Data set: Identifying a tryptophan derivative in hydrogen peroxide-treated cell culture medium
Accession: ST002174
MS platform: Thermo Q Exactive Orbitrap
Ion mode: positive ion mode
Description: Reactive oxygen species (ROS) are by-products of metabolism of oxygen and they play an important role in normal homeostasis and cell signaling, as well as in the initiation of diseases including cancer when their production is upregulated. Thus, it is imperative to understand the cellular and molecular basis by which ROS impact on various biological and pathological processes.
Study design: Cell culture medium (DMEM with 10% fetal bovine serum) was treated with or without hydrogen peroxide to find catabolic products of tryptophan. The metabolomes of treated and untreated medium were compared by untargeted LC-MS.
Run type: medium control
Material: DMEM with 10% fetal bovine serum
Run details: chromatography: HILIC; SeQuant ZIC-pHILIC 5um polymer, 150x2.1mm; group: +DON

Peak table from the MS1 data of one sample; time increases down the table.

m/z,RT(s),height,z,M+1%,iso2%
84.8808,181,5.7e4,-,-,-
255.1583,183,2.5e5,-,-,-
243.1268,183,2.0e5,-,-,-
178.1118,183,1.7e5,-,-,-
546.3525,183,1.7e5,-,-,-
276.1378,183,1.4e5,-,-,-
272.1312,183,1.4e5,-,-,-
214.1795,183,1.3e5,-,-,-
269.0985,183,1.2e5,-,-,-
286.3095,183,1.0e5,-,-,-
251.1270,183,8.5e4,-,-,-
302.1953,183,7.5e4,-,-,-
139.1116,183,5.8e4,-,-,-
383.2167,183,4.8e4,-,-,-
207.1586,184,1.6e5,-,-,-
274.0829,184,1.3e5,-,-,-
257.0564,184,5.8e4,-,-,-
219.1375,184,5.1e4,-,-,-
237.1477,184,4.8e4,-,-,-
510.3542,185,2.2e5,1,30,-
358.9788,185,2.0e5,-,-,-
359.9868,185,1.8e5,-,-,-
203.1208,185,1.7e5,-,-,-
508.3751,185,1.4e5,-,-,-
267.1582,185,9.7e4,-,-,-
218.1535,185,9.0e4,-,-,-
239.1634,185,8.1e4,-,-,-
260.1847,185,7.8e4,-,-,-
272.2212,185,7.4e4,-,-,-
251.1634,185,7.1e4,-,-,-
399.3569,185,6.7e4,-,-,-
510.3909,185,6.1e4,-,-,-
216.1377,185,6.1e4,-,-,-
502.2914,185,6.0e4,-,-,-
332.0841,185,6.0e4,-,-,-
311.2052,185,5.9e4,-,-,-
606.3685,185,5.9e4,-,-,-
224.1852,185,5.7e4,-,-,-
400.2432,185,5.7e4,-,-,-
242.2108,185,5.7e4,-,-,-
183.1375,185,5.5e4,-,-,-
251.9802,187,2.1e5,-,-,-
518.3207,187,2.0e5,-,-,-
482.3591,187,1.9e5,1,27,-
482.3230,187,1.7e5,1,27,-
285.0934,187,1.6e5,-,-,-
398.2737,187,1.3e5,-,-,-
298.1852,187,1.2e5,-,-,-
149.0595,187,1.1e5,-,-,-
480.3441,187,9.5e4,-,-,-
268.2109,187,7.6e4,-,-,-
97.0653,187,7.6e4,-,-,-
308.1691,187,7.2e4,-,-,-
211.0960,187,6.8e4,-,-,-
438.2967,187,6.6e4,-,-,-
545.3416,187,6.1e4,-,-,-
111.0807,187,5.7e4,-,-,-
310.1032,187,5.5e4,-,-,-
243.1585,187,5.5e4,-,-,-
194.0842,187,5.2e4,-,-,-
508.3387,187,5.1e4,-,-,-
584.3546,187,4.5e4,-,-,-
274.2003,187,4.2e4,-,-,-
540.3291,187,4.1e4,-,-,-
200.1641,188,1.0e5,-,-,-
304.1800,188,8.1e4,-,-,-
319.1795,188,7.1e4,-,-,-
357.9550,188,5.6e4,-,-,-
253.1427,188,5.1e4,-,-,-
584.4271,188,4.1e4,-,-,-
494.3228,190,1.7e5,1,32,-
123.0805,190,1.6e5,-,-,-
336.1189,190,1.5e5,-,-,-
371.3252,190,1.5e5,-,-,-
369.3511,190,1.3e5,-,-,-
211.1324,190,1.1e5,-,-,-
253.9786,190,1.1e5,-,-,-
270.1114,190,9.8e4,-,-,-
229.1427,190,9.7e4,-,-,-
360.9768,190,9.7e4,-,-,-
468.3073,190,9.7e4,-,-,-
564.3580,190,8.8e4,-,-,-
169.0857,190,7.8e4,-,-,-
278.1589,190,6.6e4,-,-,-
437.3471,190,6.3e4,-,-,-
290.1588,190,6.1e4,-,-,-
193.1218,190,6.0e4,-,-,-
556.3962,190,5.8e4,-,-,-
314.2161,190,5.4e4,-,-,-
608.3838,190,5.2e4,-,-,-
204.1014,190,5.2e4,-,-,-
324.2005,190,4.7e4,-,-,-
218.1172,190,4.4e4,-,-,-
196.1440,191,2.5e5,-,-,-
223.1535,191,2.3e5,-,-,-
216.1953,191,2.1e5,-,-,-
240.1797,191,1.2e5,-,-,-
520.3300,191,1.1e5,-,-,-
171.1073,191,8.8e4,-,-,-
246.1692,191,8.0e4,-,-,-
